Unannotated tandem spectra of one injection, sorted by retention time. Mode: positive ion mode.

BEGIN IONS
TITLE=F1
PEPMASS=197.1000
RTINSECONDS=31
80.0504 144
81.0669 149
83.0461 240
96.0428 629
101.0580 629
111.0398 86
118.9138 106
122.0571 144
129.1005 130
137.0582 187
139.0083 115
154.1340 106
154.9909 125
162.9734 158
174.9669 125
181.0285 86
182.1257 120
197.1010 999
END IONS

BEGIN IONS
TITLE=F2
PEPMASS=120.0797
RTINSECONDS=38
77.0368 80
78.9842 58
103.0513 82
104.0571 56
105.0476 53
120.0801 999
END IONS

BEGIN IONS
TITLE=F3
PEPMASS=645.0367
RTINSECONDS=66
189.1170 709
217.1405 999
265.9418 645
299.8994 677
302.8528 645
303.8567 580
318.9424 516
354.8858 580
359.8722 516
390.0836 741
415.9972 516
439.9382 902
452.4438 902
497.5033 838
499.2768 902
520.9083 580
542.7014 548
544.2632 612
550.8433 612
555.0383 773
584.0143 612
END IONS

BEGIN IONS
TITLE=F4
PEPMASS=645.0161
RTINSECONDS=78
173.9932 201
244.0017 225
266.0570 132
283.1117 139
310.9968 318
313.0201 217
380.1310 201
409.0105 178
429.8360 139
474.9247 194
496.4879 178
521.5454 318
531.8411 170
532.2418 139
555.3900 256
565.6249 194
586.3517 170
599.2273 170
606.2062 139
619.1380 178
645.0172 999
END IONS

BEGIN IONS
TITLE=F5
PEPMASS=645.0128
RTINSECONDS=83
125.1200 939
175.0953 848
276.8681 969
340.9178 999
378.3013 575
410.9586 666
420.9867 787
492.1491 515
493.4033 575
513.3636 636
537.6613 575
586.8621 606
600.2542 575
601.1197 545
620.5460 787
END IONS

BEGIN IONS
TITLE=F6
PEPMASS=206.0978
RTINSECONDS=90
84.9591 90
117.0533 56
118.0648 345
122.0179 79
128.9539 93
130.0728 87
143.0680 90
146.0606 586
148.0561 90
159.0922 171
170.0343 73
170.0570 95
174.9844 73
188.0691 999
188.9675 84
189.0767 135
END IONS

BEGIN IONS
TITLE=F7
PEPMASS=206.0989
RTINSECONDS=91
114.9705 33
114.9912 22
115.0560 28
117.0555 81
118.0664 151
119.0685 21
130.0681 42
132.0784 100
133.0833 30
141.0735 26
143.0723 94
144.0792 94
145.9306 25
146.0604 398
147.0646 106
155.0625 37
159.0931 98
164.0685 24
170.0596 141
181.9563 22
182.9727 25
188.0700 999
189.0755 141
END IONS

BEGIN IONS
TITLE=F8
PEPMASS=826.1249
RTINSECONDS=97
137.0976 103
144.0802 116
188.0714 253
203.0902 92
205.1001 277
206.0960 79
224.9578 103
245.9440 75
271.9182 79
320.9755 99
373.9729 99
393.9629 72
416.9702 79
417.3826 86
455.9862 120
456.9386 75
457.9184 110
457.9720 96
473.8705 113
475.9948 106
477.9830 82
497.9164 72
499.8623 79
514.7748 96
520.0100 72
540.0177 79
554.4584 185
622.0279 999
623.0358 325
627.9757 79
644.0119 86
664.3307 103
699.9847 79
718.1736 89
750.2041 92
764.3242 86
END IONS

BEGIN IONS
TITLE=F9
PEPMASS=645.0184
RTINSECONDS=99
250.0007 286
269.1409 286
363.1540 476
405.7858 983
412.8639 254
442.4625 381
458.8916 381
488.2091 428
538.8274 476
564.2162 571
567.1385 381
572.0428 523
579.1837 412
594.7500 254
603.0255 270
621.5587 317
622.0367 286
641.4926 301
645.0220 999
END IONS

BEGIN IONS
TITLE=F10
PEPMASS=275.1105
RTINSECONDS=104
115.9237 53
136.9186 53
139.0822 67
166.9086 51
178.0793 56
197.0637 75
198.0992 72
212.9484 51
213.9187 91
234.9554 69
236.8995 53
257.9773 64
259.1135 45
275.1120 999
END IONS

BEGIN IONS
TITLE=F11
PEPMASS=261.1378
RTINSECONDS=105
84.0465 248
86.0946 533
130.0496 159
132.1007 999
140.0730 83
142.0463 70
198.0102 98
198.1080 129
207.1711 64
208.0939 55
217.1421 98
218.9160 89
219.1012 77
220.1104 61
233.0512 86
236.9511 70
244.1003 61
244.1130 92
250.9040 86
END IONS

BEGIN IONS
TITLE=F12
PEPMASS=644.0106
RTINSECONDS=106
110.9091 62
204.0210 126
205.9701 65
255.0159 56
304.0820 81
311.9518 59
328.0300 65
341.2296 59
354.0149 45
363.1368 73
379.1384 48
415.9039 67
420.7437 48
440.9532 93
465.0056 48
465.1049 84
500.9527 90
526.0659 73
548.1217 62
555.7265 53
575.1206 56
593.1032 67
602.0374 160
602.8461 56
605.2022 93
615.9515 79
622.0125 48
641.0038 81
641.5026 67
644.0106 999
END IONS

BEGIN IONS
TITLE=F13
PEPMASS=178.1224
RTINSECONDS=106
112.9952 111
119.0473 160
125.9620 80
128.0018 63
132.0016 106
133.0853 54
148.9919 80
155.9721 83
158.9613 60
164.9932 71
167.0213 68
172.9545 80
174.9837 68
178.1205 999
END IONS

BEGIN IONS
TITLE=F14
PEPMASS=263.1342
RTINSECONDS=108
86.0950 219
132.1016 128
173.0847 124
194.9327 73
196.9208 106
201.0128 88
202.1845 124
221.1791 80
222.8525 77
226.1154 80
240.9902 91
243.0085 113
244.9412 153
245.2310 77
246.8795 80
254.1333 84
261.1323 999
263.1362 722
END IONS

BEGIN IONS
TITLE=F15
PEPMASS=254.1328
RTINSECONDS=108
87.0454 48
89.0570 311
90.0652 103
103.0374 277
121.0861 159
131.0676 131
133.0839 244
149.1340 52
151.0964 40
151.1423 65
163.0238 48
179.0125 57
194.0868 57
207.1260 228
209.1069 34
226.9725 63
232.9564 34
235.1244 129
239.1495 999
END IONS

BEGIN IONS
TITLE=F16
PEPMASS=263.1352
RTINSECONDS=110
139.0124 56
148.0745 56
150.0558 80
152.1110 72
158.0971 58
159.9486 62
172.0954 54
177.9678 42
184.1142 42
193.1448 38
216.9308 44
261.1313 999
263.1385 278
END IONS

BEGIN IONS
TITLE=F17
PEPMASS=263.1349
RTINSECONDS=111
120.0860 47
130.0652 29
148.9993 38
169.9265 38
180.9574 51
195.1051 78
205.0578 50
219.0781 41
232.0032 34
239.0261 34
239.8938 43
254.0527 43
261.1308 999
263.1370 491
END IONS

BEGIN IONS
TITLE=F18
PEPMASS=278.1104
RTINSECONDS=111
101.0589 180
104.9794 225
115.0671 279
143.9981 171
150.0293 288
166.9462 270
172.1000 189
176.9852 405
195.9124 270
208.1295 216
213.9172 180
218.9426 162
222.0072 360
231.9167 261
238.9994 333
254.9635 288
260.8565 189
262.1181 234
275.1024 153
276.1142 999
278.1115 567
END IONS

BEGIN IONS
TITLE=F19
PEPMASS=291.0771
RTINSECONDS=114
116.0690 103
121.0990 72
136.0738 69
151.0291 90
156.0979 59
163.0285 90
175.0776 55
177.0776 86
187.0771 141
197.0460 110
198.1081 65
199.0652 93
206.9806 59
213.2204 79
219.8967 72
221.0750 76
222.0213 72
230.0582 79
232.0944 62
236.9017 55
239.1320 145
244.0640 90
248.0264 65
248.1303 124
267.8843 83
273.0242 121
274.0889 124
279.0663 124
279.2033 107
284.1432 76
287.2053 79
289.0888 999
END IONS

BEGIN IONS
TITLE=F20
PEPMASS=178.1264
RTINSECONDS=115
91.0523 93
103.0525 55
119.0479 473
134.9579 77
136.9341 99
137.9632 57
146.0963 66
149.0128 77
150.0003 93
165.9811 44
167.0331 90
178.1232 999
END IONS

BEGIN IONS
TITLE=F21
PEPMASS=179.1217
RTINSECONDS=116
91.0519 180
92.0592 105
119.0483 488
119.9479 105
120.0575 238
123.0435 134
132.0110 151
149.9639 99
161.0155 116
175.9811 134
179.1249 999
END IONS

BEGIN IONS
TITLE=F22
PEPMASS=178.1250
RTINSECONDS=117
86.9731 46
87.1011 56
93.0659 63
97.9647 39
105.0289 51
114.9492 63
114.9719 72
118.0514 72
119.0481 278
120.0521 102
128.9490 90
150.0153 53
159.9444 37
167.0496 118
178.1228 999
END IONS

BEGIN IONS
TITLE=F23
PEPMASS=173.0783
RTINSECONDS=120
84.9585 153
90.9013 52
126.0889 70
128.9419 52
131.9286 73
136.0708 112
146.0072 80
150.0139 57
154.1236 57
156.0482 67
173.0767 999
END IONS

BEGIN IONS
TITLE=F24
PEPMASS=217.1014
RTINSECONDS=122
104.0658 111
111.0780 64
120.0801 87
128.9494 84
131.9282 64
142.1727 104
144.0821 107
166.0161 131
177.0110 80
192.9437 60
205.0718 101
217.1045 999
END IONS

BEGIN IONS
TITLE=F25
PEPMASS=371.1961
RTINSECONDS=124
118.0830 87
125.0211 107
144.0827 94
149.0855 84
186.9966 65
195.0421 120
207.1190 133
213.1560 65
217.1011 65
223.0663 58
225.0979 78
227.0936 58
228.9387 68
229.1607 58
235.1537 74
239.0860 65
240.0259 78
241.0836 246
244.0579 91
247.1218 61
248.0222 116
252.1220 74
253.1228 74
257.1582 103
263.0053 107
268.0017 65
277.1572 91
292.0733 107
327.0134 61
336.1641 65
343.7079 94
344.1475 74
348.0127 133
358.0091 84
369.2321 100
371.1959 999
END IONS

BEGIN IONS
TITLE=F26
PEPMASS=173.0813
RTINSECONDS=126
97.0644 300
130.9678 483
131.9287 999
149.9418 416
150.0121 716
END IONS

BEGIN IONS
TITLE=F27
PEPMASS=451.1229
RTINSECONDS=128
111.0423 54
133.0801 66
150.9874 97
163.0593 66
174.0388 69
185.0266 74
193.0436 94
216.0646 60
223.0864 117
233.1014 92
243.1260 57
245.1284 112
260.9005 46
264.0478 77
274.9572 66
327.1087 54
331.1738 286
345.9025 112
347.8748 54
354.0948 89
359.0999 77
364.9785 63
369.1053 172
371.8811 52
371.9771 94
374.0861 60
375.1422 83
382.0211 54
384.6698 74
398.1898 83
408.0239 46
408.8765 66
409.9129 103
425.9622 77
449.1393 135
451.1246 999
END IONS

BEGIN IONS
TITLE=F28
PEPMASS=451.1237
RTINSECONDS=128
134.0127 63
140.0720 69
159.0839 59
163.0578 40
166.0557 59
193.1001 48
205.0457 42
245.0464 65
246.0457 40
246.0658 48
248.1543 44
259.0327 75
272.0869 92
301.0626 56
321.9914 71
322.0961 59
323.1304 56
323.2201 65
331.1426 42
331.1724 61
333.0913 75
370.9310 86
371.1706 113
371.2160 42
371.7730 48
372.2101 52
377.2013 63
378.9634 42
393.1089 63
424.1385 73
424.8822 44
434.1871 79
449.1105 77
449.2010 63
449.2366 59
451.1235 999
END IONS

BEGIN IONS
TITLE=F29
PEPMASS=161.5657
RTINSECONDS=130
91.0217 105
95.0249 79
100.9923 54
102.9575 45
117.9814 79
119.0002 59
125.9943 65
126.0437 139
135.0387 110
137.0114 54
139.0505 999
143.0578 62
143.0712 102
145.0153 113
148.0569 561
END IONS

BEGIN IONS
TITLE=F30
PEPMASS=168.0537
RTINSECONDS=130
84.9590 106
85.9610 55
117.9657 43
124.0837 32
125.9857 81
126.0442 53
132.9585 47
133.0630 43
134.9796 60
135.0504 47
139.0505 304
140.0503 64
143.9888 34
145.0160 42
146.0183 36
148.0557 247
149.0108 30
153.0356 57
163.0270 55
168.0527 999
END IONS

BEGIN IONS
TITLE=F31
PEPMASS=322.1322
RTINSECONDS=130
146.0424 31
157.9943 34
161.0850 21
175.0507 21
178.0684 30
195.0431 28
206.1269 35
225.1150 22
249.1539 35
251.0794 24
261.1324 30
262.1357 53
267.8773 26
277.0892 26
292.0683 31
319.1342 37
320.1391 999
322.1356 130
END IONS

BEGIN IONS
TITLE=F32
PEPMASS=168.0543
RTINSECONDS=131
83.0562 19
84.9576 143
86.9767 18
91.0223 14
95.1230 22
104.0327 21
116.9573 19
117.0389 33
119.0034 16
120.9868 27
125.9865 45
126.0435 82
126.9477 19
126.9693 28
128.0311 12
133.1309 13
137.0040 16
139.0529 103
140.0549 29
143.9956 27
144.9983 19
145.0162 24
147.0380 41
148.0586 49
149.0573 23
151.0256 13
151.0955 18
155.0453 52
158.9942 15
162.0061 13
163.0296 64
168.0542 999
END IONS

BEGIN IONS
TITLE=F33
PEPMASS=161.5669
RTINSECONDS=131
99.0318 66
113.0325 81
118.0415 71
124.9927 49
126.0433 876
134.9693 57
139.0514 999
141.0961 69
142.9981 66
145.0193 249
147.0509 76
148.0528 212
149.0574 81
151.0344 76
END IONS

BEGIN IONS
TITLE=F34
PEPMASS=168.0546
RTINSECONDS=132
84.9587 91
104.9703 10
111.0101 12
113.0332 15
113.9623 11
116.9651 14
119.9507 12
124.8947 18
125.9942 23
126.0445 14
130.0472 19
132.9575 20
133.0176 12
133.0345 13
135.0481 20
139.0520 157
141.0486 16
141.9475 21
143.9949 81
144.9630 25
145.0183 52
146.0437 36
147.0386 33
148.0520 13
149.9673 12
155.0492 33
156.9563 10
159.0511 21
161.0645 12
163.0332 14
164.0267 12
168.0551 999
END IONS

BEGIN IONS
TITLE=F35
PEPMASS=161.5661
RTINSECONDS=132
113.0340 362
116.9650 245
117.0389 402
126.0410 568
135.0480 352
139.0512 627
139.9841 421
141.0466 255
145.0176 803
148.0569 999
END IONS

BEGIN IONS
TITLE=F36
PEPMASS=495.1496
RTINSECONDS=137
133.0856 48
140.0186 62
151.0360 45
156.9751 48
162.0732 36
175.1359 47
234.0418 48
264.1109 43
264.1320 73
269.1624 35
283.1125 54
306.0513 62
316.1178 64
319.1072 40
329.1471 29
331.1731 29
336.8621 36
337.1108 28
375.1983 85
385.7677 41
398.0788 50
399.1162 35
403.9390 29
409.1620 74
447.2146 29
449.2133 76
467.1885 28
470.4661 33
475.1727 29
488.7453 55
493.1811 69
493.2334 54
493.2649 45
495.1499 999
END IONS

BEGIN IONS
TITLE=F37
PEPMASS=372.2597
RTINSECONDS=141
89.0580 328
103.0342 62
120.9756 68
133.0847 98
147.0592 106
161.0422 95
177.1081 118
191.0880 74
192.0915 83
193.0712 77
202.0250 95
203.1797 100
233.0527 71
235.1188 115
264.8049 68
269.0600 95
273.0469 65
281.0215 65
292.1606 77
297.1054 65
326.1004 68
327.2000 999
328.1722 68
328.2041 103
329.2095 121
337.0755 77
337.1341 142
338.0027 89
339.7006 86
344.1241 121
349.0118 139
351.1608 112
355.1595 83
364.8199 80
372.2596 999
END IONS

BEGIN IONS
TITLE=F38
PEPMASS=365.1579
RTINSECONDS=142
305.1572 88
363.1625 999
365.1575 142
END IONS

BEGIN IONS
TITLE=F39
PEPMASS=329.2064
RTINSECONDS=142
89.0585 943
90.0625 61
133.0851 927
134.0893 127
177.1115 391
178.1146 46
221.1373 110
239.1463 82
283.1744 93
327.2019 999
329.2039 27
END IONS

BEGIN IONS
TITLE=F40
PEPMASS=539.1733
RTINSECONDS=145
99.0792 47
115.9433 45
125.0023 36
143.1146 47
159.0394 42
169.1041 47
177.1156 36
214.1349 31
222.8059 52
223.0655 38
231.0479 45
239.0833 48
245.1301 57
265.1050 42
283.1125 47
285.1115 34
304.0210 87
322.0082 50
334.9047 39
359.1384 36
359.9740 34
388.0846 39
392.2144 32
395.0048 38
419.2306 124
420.2195 39
439.2451 36
449.0255 51
457.2398 50
466.0332 47
474.5712 47
482.6676 50
526.7001 57
536.1696 50
536.2270 38
539.1727 999
END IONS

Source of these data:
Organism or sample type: Homo sapiens
MS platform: maXis impact HD
Material: stool (fecal swab)
Method: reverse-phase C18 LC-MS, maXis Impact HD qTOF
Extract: 90% ethanol-water
Study: American Gut Phase 1 - Metabolomics
Tags: human, stool, fecal, metabolome
Repository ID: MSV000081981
